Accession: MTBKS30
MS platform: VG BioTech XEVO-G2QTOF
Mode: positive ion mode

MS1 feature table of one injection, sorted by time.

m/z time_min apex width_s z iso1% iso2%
158.154 6.96 5.8e2 3 - - -
423.294 6.97 1.3e3 1 - - -
505.302 6.97 1.1e3 1 1 20 -
952.498 6.97 7.0e2 1 - - -
423.290 6.97 1.5e3 3 - - -
987.504 6.97 6.7e2 2 1 96 -
765.349 6.97 5.5e2 2 - - -
969.492 6.97 1.0e3 1 - - -
990.536 6.97 1.0e3 0 - - -
689.352 6.97 7.7e2 1 - - -
766.352 6.97 5.7e2 2 2 71 -
429.207 6.97 1.4e3 3 - - -
483.236 6.98 1.3e3 1 - - -
951.490 6.98 8.5e2 2 - - -
951.502 6.98 7.2e2 3 - - -
283.606 6.98 1.3e3 3 2 33 -
969.505 6.98 1.2e3 3 1 47 -
170.087 6.98 7.4e2 2 - - -
651.317 6.98 7.1e2 1 - - -
263.145 6.98 6.7e2 2 - - -
415.223 6.98 6.3e2 3 - - -
675.268 6.98 5.7e2 2 - - -
689.358 6.98 7.1e2 2 - - -
976.556 6.99 8.7e2 1 - - -
1011.497 6.99 1.9e3 1 - - -
268.178 6.99 1.8e3 5 - - -
530.313 6.99 8.0e2 3 - - -
290.596 6.99 6.6e2 1 2 40 -
203.180 6.99 5.9e2 3 - - -
485.251 7.00 1.0e3 3 - - -
483.236 7.00 8.6e2 1 1 29 -
995.497 7.00 1.3e3 2 1 53 -
472.283 7.00 8.8e2 2 - - -
434.240 7.00 6.6e2 1 - - -
436.255 7.00 1.1e3 3 - - -
516.328 7.01 8.7e2 2 - - -
170.090 7.01 6.4e2 2 - - -
974.572 7.01 2.2e3 1 - - -
453.264 7.02 2.0e3 3 1 27 15
516.333 7.02 1.3e3 3 - - -
976.558 7.02 8.1e2 1 1 22 -
485.257 7.02 8.3e2 1 - - -
995.476 7.02 7.1e2 1 - - -
417.240 7.02 5.9e2 1 - - -
975.578 7.02 1.1e3 2 1 31 -
472.278 7.02 8.2e2 1 1 27 -
995.497 7.03 9.9e2 1 1 71 -
509.233 7.03 1.4e3 4 - - -
958.559 7.03 7.0e2 3 1 89 -
470.261 7.04 1.5e3 1 - - -
451.239 7.06 5.9e2 1 - - -
974.561 7.06 7.5e2 1 - - -
158.961 7.06 7.4e2 6 - - -
502.278 7.08 7.4e2 2 1 34 -
973.541 7.08 6.6e2 1 - - -
532.334 7.09 5.9e2 2 - - -
487.267 7.09 6.1e2 1 - - -
972.549 7.10 8.5e2 1 - - -
449.230 7.10 6.3e2 2 - - -
507.216 7.10 7.7e2 1 - - -
470.258 7.10 7.4e2 2 - - -
514.328 7.11 5.6e2 1 - - -
485.255 7.11 9.9e2 1 - - -
514.317 7.11 1.1e3 3 - - -
470.265 7.11 8.1e2 3 - - -
993.485 7.11 5.6e2 1 - - -
972.549 7.12 6.8e2 2 - - -
973.555 7.12 7.5e2 3 - - -
265.158 7.12 5.6e2 0 - - -
486.286 7.12 2.2e3 3 - - -
504.294 7.12 7.1e2 2 - - -
453.268 7.13 1.2e3 2 - - -
203.179 7.13 8.4e2 3 - - -
972.530 7.13 7.3e2 3 - - -
467.244 7.13 5.7e2 2 - - -
487.272 7.13 1.3e3 2 - - -
471.274 7.13 9.8e2 3 - - -
525.223 7.15 5.7e2 2 - - -
507.300 7.15 8.1e2 3 - - -
530.315 7.16 7.4e2 2 - - -
523.212 7.16 6.8e2 3 - - -
471.270 7.16 1.5e3 1 - - -
433.244 7.16 7.3e2 1 - - -
486.251 7.16 7.0e2 1 - - -
171.100 7.16 5.8e2 3 - - -
486.261 7.17 1.1e3 1 - - -
471.274 7.17 1.3e3 2 - - -
417.243 7.18 7.3e2 2 - - -
301.182 7.18 8.7e2 1 - - -
437.267 7.18 6.9e2 1 - - -
283.169 7.18 1.5e3 4 - - -
436.256 7.18 8.1e2 2 - - -
488.302 7.18 7.3e2 2 - - -
454.268 7.19 7.3e2 3 - - -
956.531 7.20 6.0e2 1 - - -
254.086 7.21 7.9e2 1 2 19 -
957.548 7.21 5.6e2 2 - - -
732.346 7.21 5.8e2 1 - - -
977.476 7.21 1.6e3 1 - - -
469.264 7.21 6.5e2 1 - - -
254.088 7.22 1.3e3 4 - - -
491.236 7.22 5.6e2 1 1 32 -
263.143 7.22 1.0e3 3 - - -
732.350 7.22 8.8e2 1 - - -
731.347 7.22 9.8e2 1 - - -
369.213 7.22 5.6e2 1 - - -
453.258 7.22 1.6e3 2 - - -
866.473 7.23 6.9e2 1 - - -
289.159 7.23 8.4e2 3 1 20 -
509.214 7.23 1.1e3 3 1 19 -
956.563 7.23 9.9e2 1 - - -
255.085 7.24 5.9e2 3 2 48 -
865.468 7.24 1.2e3 2 1 60 16
731.342 7.24 9.4e2 2 2 91 -
254.085 7.24 8.6e2 2 - - -
417.229 7.24 7.2e2 1 - - -
305.155 7.24 6.5e2 4 1 26 -
488.231 7.24 5.7e2 3 - - -
959.494 7.24 1.1e3 4 - - -
263.144 7.24 9.7e2 2 - - -
509.221 7.24 8.3e2 1 - - -
488.293 7.25 7.2e2 2 - - -
960.480 7.25 5.7e2 3 - - -
203.178 7.25 7.8e2 3 - - -
437.266 7.26 8.7e2 2 - - -
977.480 7.26 7.6e2 1 - - -
959.481 7.26 5.8e2 2 - - -
435.251 7.27 1.2e3 3 - - -
453.253 7.27 5.5e2 0 1 34 -
267.177 7.30 6.5e2 4 - - -
158.960 7.30 6.3e2 5 - - -
955.544 7.31 8.1e2 1 - - -
955.559 7.32 5.7e2 1 - - -
955.537 7.32 1.3e3 3 - - -
515.310 7.33 7.8e2 1 - - -
515.329 7.33 8.8e2 1 - - -
434.248 7.33 5.7e2 1 - - -
284.173 7.34 1.9e3 4 - - -
976.463 7.34 7.7e2 1 1 51 -
452.251 7.34 7.8e2 1 - - -
469.258 7.35 2.0e3 6 1 25 -
508.227 7.35 6.2e2 1 - - -
508.221 7.35 7.9e2 2 - - -
527.237 7.35 7.4e2 1 - - -
434.240 7.35 5.7e2 1 - - -
499.232 7.36 1.9e3 3 - - -
285.185 7.36 5.7e2 1 - - -
487.275 7.37 7.6e2 2 - - -
509.234 7.37 6.2e2 1 1 24 -
264.103 7.37 7.1e2 0 2 27 -
762.381 7.38 1.0e3 1 2 68 -
275.178 7.38 8.5e2 2 1 25 -
455.269 7.38 7.6e2 1 - - -
418.244 7.38 7.3e2 3 - - -
472.278 7.38 2.0e3 3 - - -
305.127 7.38 9.8e2 1 - - -
275.181 7.38 8.7e2 1 1 24 -
269.188 7.38 7.3e2 1 - - -
517.245 7.39 1.7e3 3 - - -
960.540 7.39 1.0e3 1 1 31 -
995.581 7.39 6.3e2 1 - - -
285.184 7.39 1.2e3 3 1 17 -
499.237 7.39 1.2e3 1 - - -
761.382 7.39 1.1e3 3 - - -
762.881 7.39 7.9e2 2 1 32 -
249.164 7.39 7.2e2 3 - - -
1005.521 7.39 1.1e3 2 2 81 -
275.627 7.39 1.1e3 4 - - -
455.264 7.39 6.8e2 1 - - -
171.080 7.39 6.0e2 3 - - -
1016.540 7.39 1.4e3 1 - - -
517.746 7.39 1.1e3 3 - - -
508.247 7.39 9.7e2 1 - - -
534.343 7.39 1.4e3 4 1 35 -
960.555 7.39 1.2e3 3 1 38 -
305.130 7.39 7.7e2 0 - - -
418.249 7.39 7.2e2 2 - - -
762.387 7.39 1.1e3 3 - - -
143.070 7.39 1.0e3 3 - - -
508.237 7.39 8.0e2 1 - - -
994.588 7.40 1.2e3 3 - - -
943.548 7.40 1.1e3 2 - - -
1006.524 7.40 8.4e2 3 - - -
508.758 7.40 6.9e2 1 - - -
959.552 7.40 2.1e3 3 - - -
518.244 7.40 1.1e3 3 - - -
761.885 7.40 9.8e2 3 - - -
269.188 7.40 7.4e2 1 - - -
171.102 7.40 7.3e2 2 - - -
285.613 7.40 1.4e3 4 - - -
285.116 7.40 9.5e2 4 - - -
509.232 7.41 5.6e2 1 - - -
305.125 7.41 9.7e2 1 - - -
1016.493 7.41 5.7e2 1 1 39 -
508.257 7.41 8.2e2 3 - - -
517.252 7.42 1.2e3 1 - - -
268.182 7.44 6.5e2 1 - - -
312.206 7.45 6.7e2 1 - - -
268.177 7.45 6.7e2 1 - - -
149.023 7.46 1.9e3 4 - - -
